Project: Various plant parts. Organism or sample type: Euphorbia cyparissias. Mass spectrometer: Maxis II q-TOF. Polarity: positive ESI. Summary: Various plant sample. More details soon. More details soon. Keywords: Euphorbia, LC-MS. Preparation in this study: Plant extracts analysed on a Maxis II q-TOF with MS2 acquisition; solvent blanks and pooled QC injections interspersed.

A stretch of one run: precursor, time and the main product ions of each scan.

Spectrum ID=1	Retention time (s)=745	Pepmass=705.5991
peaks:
95.0852 , 9
109.1005 , 9
121.1003 , 8
149.1311 , 10
161.1316 , 11
163.1464 , 11
175.1469 , 20
189.1619 , 10
191.1779 , 46
203.1769 , 9
207.1723 , 9
217.1936 , 9
247.2023 , 13
425.3737 , 46
426.3774 , 11
441.3701 , 100
442.3727 , 27
459.3789 , 20

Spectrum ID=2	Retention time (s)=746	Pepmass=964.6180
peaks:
163.0589 , 7
241.1928 , 7
257.1866 , 6
259.2032 , 36
275.1975 , 18
309.2034 , 7
313.2708 , 100
314.2746 , 12
333.2388 , 34
349.2340 , 23
467.3693 , 13
507.4008 , 30
508.4024 , 6
547.4291 , 16
571.4662 , 6
587.4615 , 14
589.4778 , 94
590.4813 , 24

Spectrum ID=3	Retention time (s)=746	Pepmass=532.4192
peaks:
109.1001 , 6
139.1103 , 5
149.0946 , 4
185.1149 , 8
239.1252 , 20
239.2337 , 7
240.1308 , 17
241.1392 , 13
257.1372 , 12
258.1408 , 15
259.1523 , 100
260.1570 , 10
313.2702 , 100
314.2736 , 8
439.3229 , 4
497.3776 , 87
498.3790 , 19
532.4211 , 5

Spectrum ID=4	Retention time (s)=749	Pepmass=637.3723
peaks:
107.0851 , 10
153.0888 , 29
169.1580 , 10
171.0788 , 17
193.0822 , 23
209.0913 , 10
213.1253 , 9
215.1398 , 12
223.1111 , 21
225.1220 , 14
237.1260 , 36
265.1545 , 19
275.1396 , 11
283.1660 , 40
293.1492 , 49
311.1606 , 100
312.1571 , 10
329.1711 , 38

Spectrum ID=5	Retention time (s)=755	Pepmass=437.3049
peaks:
193.0988 , 2
195.1136 , 4
221.1305 , 3
223.1094 , 2
235.1455 , 4
236.1534 , 4
237.1609 , 10
247.1452 , 6
250.1338 , 4
265.1567 , 100
266.1590 , 12
267.1703 , 3
419.3244 , 2

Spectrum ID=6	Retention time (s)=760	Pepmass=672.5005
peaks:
109.0995 , 40
121.1042 , 18
123.1151 , 15
125.0950 , 14
149.1317 , 13
151.1131 , 15
165.1264 , 20
229.1402 , 38
309.2343 , 20
313.2713 , 100
347.2152 , 14
365.2302 , 30
467.3673 , 16
503.3677 , 14
579.4279 , 22
585.4550 , 16
587.4612 , 19
603.4574 , 25

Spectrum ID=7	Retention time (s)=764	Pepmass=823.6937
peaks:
121.1001 , 17
149.1326 , 19
191.1763 , 20
203.1768 , 18
229.1907 , 18
247.2016 , 23
259.2038 , 27
315.2677 , 29
333.2426 , 19
335.2564 , 38
365.3153 , 16
369.3095 , 45
383.3235 , 81
384.3290 , 21
423.3581 , 22
441.3656 , 64
611.4626 , 29
823.6864 , 100

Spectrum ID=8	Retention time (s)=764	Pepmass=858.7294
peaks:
161.1293 , 5
191.1777 , 10
203.1800 , 5
205.1956 , 5
229.1944 , 9
247.2027 , 22
257.2219 , 5
259.2061 , 10
365.3150 , 5
369.3143 , 5
383.3273 , 41
384.3287 , 5
395.3628 , 11
401.3386 , 16
423.3598 , 18
441.3697 , 100
442.3693 , 14
823.6887 , 11

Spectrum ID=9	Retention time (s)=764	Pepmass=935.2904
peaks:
229.1931 , 5
241.1929 , 2
247.2033 , 10
259.2036 , 5
425.3758 , 54
426.3769 , 13
427.3801 , 2
441.3717 , 100
442.3734 , 28
443.3756 , 4

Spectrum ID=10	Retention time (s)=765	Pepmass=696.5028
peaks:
93.0700 , 16
109.0998 , 20
121.0984 , 16
133.1020 , 14
135.1164 , 19
147.1168 , 17
159.1143 , 16
161.1289 , 17
177.1618 , 13
259.2032 , 16
275.2005 , 18
333.2358 , 22
335.2540 , 16
423.3622 , 15
425.3722 , 32
441.3677 , 100
442.3758 , 20
611.4603 , 25

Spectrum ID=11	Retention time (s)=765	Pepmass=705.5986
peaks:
95.0852 , 4
109.0998 , 4
123.1157 , 4
137.1314 , 3
215.1771 , 4
227.1767 , 4
229.1922 , 11
241.1927 , 5
245.1881 , 3
247.2036 , 20
248.2064 , 3
259.2030 , 11
273.2175 , 4
407.3613 , 5
425.3738 , 54
426.3776 , 15
441.3694 , 100
442.3719 , 24

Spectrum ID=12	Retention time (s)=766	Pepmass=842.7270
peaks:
149.1278 , 21
191.1765 , 44
203.1758 , 35
205.1916 , 44
229.1971 , 21
247.2041 , 75
259.2029 , 29
383.3263 , 58
384.3285 , 34
395.3634 , 49
396.3680 , 34
407.3584 , 44
423.3558 , 23
425.3741 , 44
441.3689 , 37
442.3708 , 27
807.6962 , 100
808.6983 , 32

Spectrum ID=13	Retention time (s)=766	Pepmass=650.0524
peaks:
121.0998 , 15
135.1134 , 19
137.1318 , 14
191.1774 , 16
203.1786 , 17
227.1798 , 20
229.1922 , 31
231.1927 , 14
241.1916 , 24
245.1886 , 20
247.2025 , 42
259.2018 , 46
315.2650 , 23
395.3586 , 16
423.3606 , 19
425.3712 , 48
441.3687 , 100
442.3744 , 19

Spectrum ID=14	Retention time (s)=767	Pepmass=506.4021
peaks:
83.0862 , 6
123.1159 , 6
177.0518 , 6
191.1781 , 7
233.1368 , 77
233.1728 , 6
234.1382 , 7
239.2408 , 7
247.1689 , 9
313.2700 , 100
323.2740 , 6
331.2810 , 10
383.3265 , 20
437.3395 , 17
455.3452 , 24
471.3710 , 89
472.3737 , 11
489.3820 , 7

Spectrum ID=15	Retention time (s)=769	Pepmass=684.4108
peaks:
105.0322 , 46
121.0266 , 26
163.0735 , 60
173.0940 , 28
175.0726 , 21
189.1257 , 39
215.1412 , 24
217.1191 , 72
225.1233 , 20
243.1345 , 43
254.1646 , 22
261.1460 , 22
265.1569 , 25
281.1491 , 41
293.1512 , 30
311.1605 , 32
327.1546 , 67
433.1967 , 100

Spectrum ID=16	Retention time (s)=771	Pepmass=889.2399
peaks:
109.0999 , 10
135.1158 , 9
149.1311 , 11
161.1302 , 17
163.1460 , 13
191.1775 , 19
203.1770 , 18
205.1926 , 11
217.1927 , 11
229.1922 , 15
241.1942 , 14
247.2023 , 12
259.2019 , 12
365.3167 , 24
383.3268 , 100
384.3299 , 29
441.3674 , 94
442.3708 , 32

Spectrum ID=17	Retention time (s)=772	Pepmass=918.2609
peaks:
109.1000 , 11
135.1155 , 11
149.1306 , 11
161.1304 , 15
191.1764 , 20
203.1775 , 14
205.1930 , 11
215.1772 , 10
229.1928 , 18
241.1920 , 14
247.2026 , 12
259.2028 , 12
365.3168 , 16
383.3254 , 38
384.3292 , 12
425.3733 , 13
441.3680 , 100
442.3718 , 33

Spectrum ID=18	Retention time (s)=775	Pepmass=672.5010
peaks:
95.0852 , 14
109.0989 , 11
133.0997 , 10
227.1254 , 17
229.1394 , 11
273.1827 , 11
295.1666 , 10
313.2699 , 100
314.2715 , 14
347.2146 , 12
365.2281 , 11
381.2227 , 14
409.3409 , 15
427.3515 , 46
441.3643 , 11
467.3648 , 26
603.4534 , 21
637.4542 , 12

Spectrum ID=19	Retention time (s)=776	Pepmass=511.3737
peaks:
97.1007 , 3
138.0531 , 17
166.0483 , 100
167.0512 , 6
208.0585 , 2
210.0738 , 12
226.0707 , 4
293.2822 , 2
294.3079 , 4
476.3341 , 3
511.3662 , 2

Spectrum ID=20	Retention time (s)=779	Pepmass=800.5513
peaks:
159.1160 , 10
259.2032 , 38
269.1690 , 9
275.1959 , 27
291.1927 , 11
309.2043 , 7
311.2528 , 100
312.2553 , 12
333.2396 , 38
349.2332 , 20
465.3512 , 10
505.3836 , 20
506.3925 , 8
545.4099 , 9
569.4461 , 10
587.4613 , 89
588.4615 , 14
800.5629 , 7

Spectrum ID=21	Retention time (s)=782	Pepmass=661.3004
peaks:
125.0954 , 2
171.0785 , 2
181.1552 , 5
189.0921 , 2
193.0840 , 2
265.1526 , 2
283.1668 , 3
293.1534 , 3
311.1575 , 8
313.2670 , 3
329.1680 , 2
411.3549 , 2
473.2337 , 2
515.2408 , 5
547.2663 , 3
575.2582 , 20
576.2609 , 3
661.2947 , 100

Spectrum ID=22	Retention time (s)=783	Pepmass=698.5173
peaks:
81.0700 , 49
93.0683 , 48
95.0836 , 47
121.1001 , 42
123.1163 , 53
133.1000 , 74
135.1147 , 50
147.1154 , 41
149.1301 , 81
165.1244 , 44
269.1727 , 86
333.2327 , 61
335.2549 , 68
337.2669 , 90
349.2331 , 73
529.3814 , 90
613.4739 , 100
629.4736 , 49

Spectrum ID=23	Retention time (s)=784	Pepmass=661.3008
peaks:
163.1451 , 3
181.1577 , 10
193.0837 , 3
213.1228 , 3
237.1192 , 5
265.1559 , 4
283.1629 , 5
293.1483 , 10
295.1656 , 4
311.1586 , 15
312.1631 , 4
313.1772 , 3
329.1693 , 8
441.3648 , 3
509.3245 , 3
515.2385 , 7
575.2575 , 18
661.2949 , 100

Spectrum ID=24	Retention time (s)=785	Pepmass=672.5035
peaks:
81.0698 , 9
95.0847 , 9
109.0638 , 10
109.0998 , 9
135.0791 , 14
153.0890 , 9
227.1251 , 12
229.1403 , 10
233.1508 , 9
273.1814 , 20
307.1873 , 12
313.2696 , 100
314.2722 , 12
347.2158 , 16
467.3681 , 39
545.4146 , 16
585.4406 , 10
603.4553 , 27

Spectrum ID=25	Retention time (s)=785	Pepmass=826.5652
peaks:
95.0845 , 7
133.1014 , 7
135.1157 , 11
149.1304 , 8
259.2059 , 14
261.2171 , 27
269.1715 , 17
333.2371 , 12
335.2538 , 100
336.2584 , 18
337.2693 , 16
351.2484 , 10
529.3823 , 84
530.3839 , 16
595.4630 , 10
613.4756 , 70
614.4784 , 14
826.5616 , 11

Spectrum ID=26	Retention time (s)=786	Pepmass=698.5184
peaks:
81.0691 , 31
95.0847 , 37
107.0844 , 32
109.1003 , 26
121.1000 , 29
135.1158 , 26
147.1169 , 35
149.1303 , 41
261.2178 , 56
269.1699 , 74
277.2113 , 26
335.2538 , 100
337.2672 , 40
351.2486 , 42
463.3004 , 28
529.3810 , 99
613.4768 , 91
614.4769 , 28

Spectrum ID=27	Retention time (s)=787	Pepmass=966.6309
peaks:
145.0472 , 10
163.0585 , 12
243.2071 , 9
245.1366 , 7
261.2180 , 55
269.1713 , 28
277.2151 , 7
313.2696 , 100
314.2714 , 11
335.2536 , 51
336.2570 , 9
351.2476 , 18
507.3987 , 67
508.4030 , 10
573.4807 , 14
589.4791 , 8
591.4918 , 69
592.4944 , 17

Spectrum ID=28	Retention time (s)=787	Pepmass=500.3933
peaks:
109.0986 , 6
155.1059 , 6
173.1133 , 6
227.1222 , 4
229.1410 , 100
230.1433 , 4
241.1398 , 24
242.1476 , 2
299.2516 , 10
311.2536 , 62
312.2570 , 9
313.2655 , 2
465.3512 , 68
466.3513 , 10
483.3554 , 5
500.3865 , 6

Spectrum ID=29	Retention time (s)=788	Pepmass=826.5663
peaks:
121.1005 , 7
149.1308 , 6
259.2032 , 10
261.2173 , 22
269.1701 , 19
277.2141 , 7
333.2371 , 10
335.2537 , 100
336.2571 , 12
337.2679 , 11
351.2488 , 11
413.2119 , 7
529.3831 , 80
530.3860 , 20
595.4682 , 8
613.4766 , 84
614.4786 , 20
826.5587 , 11

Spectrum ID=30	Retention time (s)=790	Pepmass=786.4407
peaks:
155.1413 , 12
267.1728 , 24
277.1548 , 19
285.1796 , 13
295.1653 , 95
296.1685 , 11
313.1761 , 54
337.1756 , 20
345.2016 , 10
355.1851 , 36
373.1976 , 22
415.2086 , 24
467.3112 , 12
485.3210 , 11
527.3322 , 23
587.3529 , 15
647.3710 , 100
648.3735 , 29

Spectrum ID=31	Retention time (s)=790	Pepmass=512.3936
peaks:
93.0705 , 2
121.0993 , 9
139.1094 , 6
167.1044 , 4
241.1401 , 50
241.1874 , 2
242.1451 , 3
311.1611 , 2
311.2545 , 18
312.2549 , 2
477.3518 , 100
477.4356 , 2
478.3544 , 17

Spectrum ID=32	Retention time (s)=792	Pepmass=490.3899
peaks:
95.0854 , 15
123.1160 , 16
154.0837 , 20
163.1464 , 22
165.0990 , 28
167.0693 , 19
191.1765 , 16
205.1944 , 17
215.1250 , 16
216.1280 , 21
311.1600 , 16
314.2733 , 27
454.3581 , 25
455.3488 , 100
456.3503 , 20
471.3848 , 24
472.3852 , 28
473.3550 , 65

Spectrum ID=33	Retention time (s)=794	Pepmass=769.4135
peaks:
249.1613 , 14
267.1703 , 20
277.1522 , 22
285.1784 , 18
295.1650 , 100
312.3213 , 72
313.1776 , 70
313.3250 , 16
314.1776 , 16
331.1858 , 11
337.1763 , 15
355.1857 , 30
373.1945 , 23
415.2094 , 21
467.3047 , 16
527.3245 , 11
647.3763 , 44
648.3704 , 15

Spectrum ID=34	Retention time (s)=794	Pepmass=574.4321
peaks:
135.1137 , 10
145.1000 , 6
153.1252 , 13
163.1115 , 22
181.1210 , 17
191.1049 , 8
199.1282 , 19
209.1134 , 23
227.1259 , 8
239.2355 , 10
265.1367 , 10
283.1512 , 31
301.1622 , 6
313.2695 , 100
314.2750 , 9
441.3759 , 7
521.3737 , 12
539.4007 , 6

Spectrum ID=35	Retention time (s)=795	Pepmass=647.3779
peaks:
113.0623 , 43
159.0827 , 40
163.0770 , 38
171.0733 , 54
175.0769 , 48
197.1310 , 42
237.1249 , 87
238.1273 , 48
239.1389 , 41
265.1527 , 64
267.1619 , 46
269.1498 , 47
283.1627 , 41
285.2352 , 46
293.1497 , 100
311.1585 , 97
355.1850 , 52
441.3710 , 48

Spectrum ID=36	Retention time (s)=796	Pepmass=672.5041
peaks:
109.0997 , 9
119.0840 , 7
137.0950 , 15
227.1248 , 18
229.1400 , 28
233.1535 , 8
239.2330 , 9
241.1407 , 8
273.1813 , 18
289.1763 , 8
307.1852 , 9
313.2697 , 100
314.2723 , 11
347.2177 , 11
467.3679 , 49
468.3709 , 10
545.4115 , 9
603.4531 , 19

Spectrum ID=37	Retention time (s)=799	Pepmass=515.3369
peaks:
95.0846 , 10
125.0955 , 9
153.0892 , 26
159.0784 , 23
171.0774 , 16
193.0842 , 29
197.1298 , 12
223.1101 , 11
225.1249 , 13
237.1246 , 34
265.1564 , 27
281.1502 , 12
283.1649 , 32
293.1492 , 52
311.1605 , 100
312.1636 , 13
329.1704 , 26
497.3206 , 9

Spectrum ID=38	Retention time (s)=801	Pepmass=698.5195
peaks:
95.0842 , 43
109.0997 , 65
119.0835 , 31
121.0996 , 38
149.1304 , 35
159.1152 , 35
173.1218 , 33
229.1391 , 89
261.2173 , 43
277.2134 , 31
333.2389 , 33
335.2537 , 65
337.2696 , 75
351.2490 , 41
489.3502 , 40
613.4741 , 100
614.4788 , 31
629.4684 , 38

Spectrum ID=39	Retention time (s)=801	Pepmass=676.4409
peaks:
135.0835 , 8
151.1096 , 32
193.0476 , 8
241.1536 , 11
263.1389 , 8
265.1179 , 11
269.1471 , 6
279.1337 , 29
281.1499 , 31
297.1432 , 25
307.1290 , 61
311.1605 , 7
325.1383 , 100
326.1446 , 10
343.1492 , 28
423.2104 , 33
424.2124 , 6
441.2226 , 7

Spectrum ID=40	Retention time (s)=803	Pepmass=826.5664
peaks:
259.2024 , 23
261.2189 , 9
263.2331 , 8
275.1969 , 16
333.2381 , 37
335.2551 , 23
337.2693 , 97
338.2719 , 10
349.2332 , 23
489.3502 , 11
491.3660 , 13
531.3979 , 26
571.4279 , 18
595.4622 , 8
611.4595 , 16
613.4764 , 100
614.4788 , 27
826.5576 , 14

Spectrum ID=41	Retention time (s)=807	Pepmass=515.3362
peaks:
125.0953 , 11
153.0883 , 32
159.0774 , 20
169.1557 , 19
171.0784 , 15
193.0840 , 30
197.1287 , 14
209.1283 , 9
223.1087 , 15
225.1248 , 12
237.1238 , 37
265.1538 , 31
283.1656 , 28
293.1497 , 48
311.1589 , 100
312.1639 , 12
329.1695 , 27
497.3208 , 9

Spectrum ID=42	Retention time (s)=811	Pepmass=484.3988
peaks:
109.1000 , 3
123.1158 , 4
125.1309 , 3
127.0372 , 5
137.0938 , 3
145.0481 , 6
159.0784 , 3
193.0835 , 10
217.1183 , 6
239.1384 , 6
253.1187 , 6
267.1685 , 5
295.1635 , 25
296.1715 , 3
305.3152 , 3
313.1743 , 19
323.3258 , 100
324.3286 , 15

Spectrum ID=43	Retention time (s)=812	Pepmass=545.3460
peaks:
163.0728 , 32
179.1044 , 29
185.0804 , 17
189.1237 , 28
197.1149 , 19
215.1303 , 17
217.1197 , 40
253.1456 , 28
271.1501 , 77
272.1531 , 24
299.1582 , 17
313.2688 , 100
314.2733 , 35
327.1531 , 46
453.3510 , 68
509.3732 , 31
510.3747 , 23
511.3863 , 27

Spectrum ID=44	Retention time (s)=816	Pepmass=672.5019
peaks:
81.0691 , 8
107.0847 , 8
109.1000 , 6
133.0643 , 6
135.0787 , 18
153.0884 , 26
231.1343 , 22
271.1649 , 7
289.1743 , 7
305.1698 , 38
311.2552 , 6
313.2690 , 100
314.2734 , 14
363.2113 , 8
467.3663 , 14
543.3999 , 11
561.4041 , 10
601.4385 , 6

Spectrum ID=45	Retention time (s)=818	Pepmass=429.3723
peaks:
95.0825 , 17
109.0984 , 20
123.1144 , 16
163.1449 , 15
177.1600 , 15
187.1437 , 13
191.1730 , 16
193.1559 , 15
205.1577 , 21
205.1928 , 100
219.2071 , 16
247.2020 , 14
275.2348 , 19
325.2834 , 21
385.3401 , 24
411.3563 , 63
412.3589 , 15
429.3659 , 88

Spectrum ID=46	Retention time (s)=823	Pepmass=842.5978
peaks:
81.0701 , 42
91.0540 , 29
93.0678 , 31
105.0687 , 30
107.0843 , 64
109.0625 , 26
125.0946 , 100
131.0833 , 30
133.0986 , 28
135.0792 , 30
143.0841 , 33
145.0977 , 44
149.0948 , 43
155.0835 , 25
169.1015 , 32
173.1301 , 27
185.1282 , 22
842.5875 , 65

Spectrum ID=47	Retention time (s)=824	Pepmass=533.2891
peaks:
71.0853 , 13
99.0787 , 11
105.0319 , 22
153.0894 , 12
173.0939 , 10
221.1289 , 10
225.1232 , 10
239.1418 , 12
249.1589 , 9
253.1218 , 8
267.1696 , 18
277.1531 , 13
295.1651 , 100
296.1670 , 15
313.1751 , 44
314.1772 , 7
393.2383 , 7
411.2475 , 25

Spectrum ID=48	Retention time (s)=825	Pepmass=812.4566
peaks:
163.1446 , 17
181.1566 , 28
249.1597 , 12
267.1703 , 19
277.1562 , 16
285.1838 , 10
295.1639 , 100
296.1670 , 11
313.1728 , 58
331.1884 , 10
337.1758 , 15
355.1877 , 44
373.1924 , 25
415.2048 , 24
553.3514 , 13
613.3636 , 14
673.3826 , 100
674.3840 , 36

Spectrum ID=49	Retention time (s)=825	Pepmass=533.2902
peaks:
71.0851 , 10
99.0792 , 7
105.0324 , 19
153.0886 , 11
173.0939 , 11
221.1281 , 7
225.1236 , 8
239.1404 , 9
249.1608 , 7
253.1187 , 6
267.1699 , 18
277.1546 , 16
295.1655 , 100
296.1689 , 12
313.1751 , 44
314.1786 , 6
393.2379 , 7
411.2467 , 28

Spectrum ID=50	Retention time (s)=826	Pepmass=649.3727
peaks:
71.0854 , 9
99.0790 , 5
105.0319 , 11
153.0890 , 5
159.0785 , 6
173.0929 , 7
225.1238 , 7
237.1232 , 5
239.1028 , 6
267.1701 , 13
277.1548 , 10
293.1494 , 6
295.1648 , 70
296.1672 , 8
311.1593 , 9
313.1753 , 100
314.1778 , 11
411.2490 , 14

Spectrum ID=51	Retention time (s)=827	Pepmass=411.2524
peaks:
71.0853 , 10
95.0832 , 3
99.0784 , 5
109.0996 , 3
125.0572 , 4
129.0178 , 8
141.0890 , 3
173.0943 , 5
199.1434 , 3
211.1098 , 3
239.1050 , 5
267.1693 , 4
295.1647 , 29
296.1678 , 3
313.1752 , 100
314.1797 , 18
379.2916 , 3
395.3072 , 5

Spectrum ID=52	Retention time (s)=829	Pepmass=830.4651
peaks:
105.0316 , 19
251.1383 , 17
265.1540 , 33
269.1519 , 14
283.1646 , 33
293.1493 , 65
311.1590 , 100
329.1674 , 22
343.1844 , 15
353.1696 , 32
371.1803 , 49
413.1891 , 15
431.2007 , 21
511.3318 , 21
553.3406 , 13
571.3530 , 38
691.3974 , 34
795.4170 , 18

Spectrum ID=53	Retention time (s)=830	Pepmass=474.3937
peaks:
95.0840 , 13
109.0996 , 18
163.1457 , 32
203.1759 , 20
205.1557 , 55
205.1914 , 36
273.2528 , 23
299.2687 , 40
317.2785 , 41
421.3400 , 25
423.3566 , 24
438.3375 , 20
439.3495 , 100
440.3540 , 21
456.3482 , 14
457.3597 , 73
458.3634 , 15
474.3870 , 23

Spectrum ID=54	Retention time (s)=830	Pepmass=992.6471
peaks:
147.1135 , 7
163.0572 , 7
241.1899 , 8
259.2002 , 45
275.1939 , 15
333.2369 , 51
334.2387 , 9
341.2992 , 100
342.3056 , 10
349.2284 , 20
413.2082 , 7
495.3996 , 13
535.4304 , 26
575.4565 , 14
599.4937 , 8
615.4832 , 10
617.5057 , 80
618.5084 , 16

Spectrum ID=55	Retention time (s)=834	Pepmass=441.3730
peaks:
95.0846 , 9
109.0994 , 9
121.0997 , 9
135.1145 , 7
163.1458 , 11
189.1621 , 7
191.1763 , 27
203.1765 , 20
205.1557 , 45
205.1902 , 13
206.1589 , 10
217.1917 , 20
219.1700 , 7
221.1867 , 18
231.1714 , 7
231.2068 , 8
423.3555 , 100
424.3593 , 26

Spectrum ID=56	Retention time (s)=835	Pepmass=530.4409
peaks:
81.0693 , 3
105.0698 , 2
147.1144 , 13
165.1249 , 49
166.1287 , 3
239.1598 , 54
239.2318 , 3
240.1639 , 4
313.2684 , 100
314.2721 , 11
331.2768 , 9
477.3861 , 24
478.3878 , 5
495.3941 , 2

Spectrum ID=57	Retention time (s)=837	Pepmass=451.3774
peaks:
97.0269 , 2
125.0573 , 4
155.0669 , 3
167.0680 , 36
167.0970 , 2
363.3199 , 31
364.3236 , 5
433.3607 , 100
434.3650 , 25

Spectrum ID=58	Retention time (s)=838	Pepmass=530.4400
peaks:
81.0679 , 3
105.0696 , 4
107.0835 , 3
147.1155 , 13
165.1257 , 53
166.1262 , 3
239.1604 , 46
239.2299 , 3
240.1652 , 3
256.1573 , 5
313.2680 , 100
314.2718 , 15
331.2745 , 5
338.3429 , 3
477.3856 , 76
478.3912 , 17
494.3858 , 8
495.3826 , 5

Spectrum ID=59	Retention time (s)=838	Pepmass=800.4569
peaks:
169.1573 , 12
239.1403 , 10
267.1685 , 15
277.1549 , 8
285.1768 , 12
295.1639 , 75
313.1750 , 65
314.1790 , 8
337.1758 , 12
355.1856 , 27
373.1929 , 23
415.2037 , 23
475.2281 , 8
481.3199 , 10
499.3306 , 8
541.3397 , 12
661.3832 , 100
662.3821 , 17

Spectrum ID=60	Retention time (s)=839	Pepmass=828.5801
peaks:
121.0996 , 8
173.1236 , 6
261.2180 , 17
263.2340 , 9
269.1709 , 15
335.2515 , 46
337.2673 , 84
351.2460 , 12
373.1774 , 7
489.3481 , 28
491.3689 , 7
531.3950 , 73
532.3983 , 13
597.4749 , 10
613.4705 , 6
615.4875 , 100
616.4910 , 28
828.5693 , 15

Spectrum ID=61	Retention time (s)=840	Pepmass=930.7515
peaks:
203.1769 , 2
205.1920 , 4
207.1715 , 6
217.1912 , 3
311.1580 , 2
421.3391 , 2
423.3557 , 100
424.3589 , 20
439.3493 , 5
457.3591 , 10

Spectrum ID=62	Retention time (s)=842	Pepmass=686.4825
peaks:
95.0840 , 11
119.0864 , 7
125.0560 , 7
137.0946 , 14
149.0918 , 8
151.0726 , 32
193.1229 , 8
229.1439 , 8
239.1259 , 8
241.1398 , 14
283.1479 , 9
287.1589 , 17
313.2678 , 100
314.2713 , 12
321.1644 , 7
413.2108 , 20
467.3640 , 8
651.4368 , 14

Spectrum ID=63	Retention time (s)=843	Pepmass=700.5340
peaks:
109.0997 , 52
149.1313 , 25
155.1033 , 24
173.1177 , 22
229.1394 , 100
261.2168 , 28
263.2345 , 25
269.1700 , 21
277.2097 , 23
335.2508 , 26
337.2688 , 78
353.2624 , 22
383.2396 , 20
491.3666 , 51
531.3923 , 32
613.4742 , 23
615.4887 , 68
631.4796 , 23

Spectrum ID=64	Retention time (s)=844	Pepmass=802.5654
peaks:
147.1147 , 8
227.1245 , 9
229.1390 , 9
241.1905 , 7
259.2015 , 40
275.1962 , 21
313.2686 , 100
314.2706 , 7
333.2366 , 31
349.2308 , 20
373.1809 , 7
467.3656 , 27
507.3958 , 36
508.4002 , 6
571.4614 , 7
587.4570 , 10
589.4733 , 89
590.4746 , 19

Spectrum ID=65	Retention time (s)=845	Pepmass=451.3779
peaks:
97.0264 , 2
99.0425 , 3
125.0579 , 7
155.0666 , 2
167.0681 , 39
168.0704 , 3
363.3191 , 34
364.3217 , 7
373.3367 , 4
433.3603 , 100
434.3631 , 21

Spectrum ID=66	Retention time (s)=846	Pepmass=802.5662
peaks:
229.1395 , 9
239.2335 , 6
241.1919 , 9
259.2013 , 42
269.1700 , 7
275.1956 , 21
313.2684 , 100
314.2718 , 10
333.2368 , 35
349.2325 , 23
467.3646 , 27
507.3954 , 41
508.4002 , 7
547.4275 , 9
587.4576 , 13
589.4730 , 99
590.4767 , 22
802.5587 , 12

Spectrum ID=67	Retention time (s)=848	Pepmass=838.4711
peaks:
123.1151 , 20
189.1620 , 49
207.1724 , 36
267.1701 , 17
277.1537 , 22
295.1641 , 100
313.1745 , 74
337.1731 , 23
355.1884 , 32
373.1956 , 23
415.2032 , 36
501.3280 , 32
519.3386 , 41
561.3433 , 23
579.3560 , 29
639.3746 , 33
699.3979 , 62
700.3941 , 15

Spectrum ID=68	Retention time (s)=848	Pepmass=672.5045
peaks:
109.0997 , 9
227.1233 , 20
229.1403 , 9
239.2328 , 10
241.1388 , 17
267.1536 , 13
273.1801 , 27
274.1867 , 7
313.2687 , 100
314.2704 , 11
347.2163 , 14
365.2266 , 11
467.3643 , 32
479.3657 , 18
545.4130 , 10
587.4562 , 21
603.4515 , 14
604.4583 , 9

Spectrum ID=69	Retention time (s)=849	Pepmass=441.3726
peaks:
95.0840 , 13
109.0998 , 16
113.0581 , 11
121.0998 , 14
123.1144 , 9
135.1149 , 10
149.1297 , 10
177.1605 , 32
191.1765 , 14
203.1776 , 11
205.1914 , 20
229.1917 , 19
247.2000 , 18
259.2026 , 14
405.3454 , 17
407.3459 , 15
423.3550 , 100
424.3596 , 23

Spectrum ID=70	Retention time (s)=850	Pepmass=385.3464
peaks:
95.0838 , 22
109.0996 , 29
111.0782 , 40
111.1160 , 10
123.1144 , 16
135.1144 , 12
149.1289 , 14
163.1427 , 9
165.1253 , 28
177.1616 , 10
179.1397 , 24
191.1780 , 11
193.1557 , 11
205.1903 , 100
206.1942 , 11
207.2064 , 9
219.2059 , 13
221.1864 , 10

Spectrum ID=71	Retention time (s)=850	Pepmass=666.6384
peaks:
85.0994 , 3
127.1459 , 3
143.1035 , 4
157.1196 , 4
167.1405 , 3
171.1358 , 6
185.1513 , 7
199.1655 , 8
213.1812 , 7
227.1972 , 8
241.2119 , 9
255.2262 , 7
269.2427 , 7
307.2926 , 9
325.3047 , 100
326.3062 , 12
342.3304 , 28
343.3307 , 5

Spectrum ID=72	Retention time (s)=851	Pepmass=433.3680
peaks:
97.0274 , 8
97.0985 , 2
125.0575 , 14
139.0727 , 2
155.0657 , 2
167.0678 , 100
168.0707 , 4
335.3244 , 17
336.3246 , 3
345.3165 , 3
363.3200 , 11
364.3170 , 2
380.3410 , 2
391.3486 , 4
397.3364 , 7
398.3455 , 6
415.3497 , 5

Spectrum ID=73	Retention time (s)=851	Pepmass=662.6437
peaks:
97.0996 , 2
111.1151 , 2
135.1144 , 2
283.1642 , 3
293.1481 , 4
303.2992 , 5
311.1589 , 7
321.3103 , 16
329.1696 , 2
338.3368 , 100
339.3386 , 16

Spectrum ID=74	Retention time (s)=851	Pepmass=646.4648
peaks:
153.0891 , 23
159.0777 , 17
197.1294 , 14
209.1288 , 13
221.1287 , 21
225.1233 , 21
237.1227 , 19
239.1749 , 16
265.1539 , 23
267.1696 , 40
277.1529 , 19
283.1631 , 24
293.1487 , 24
295.1642 , 100
311.1583 , 38
312.1643 , 16
313.1740 , 89
329.1694 , 12
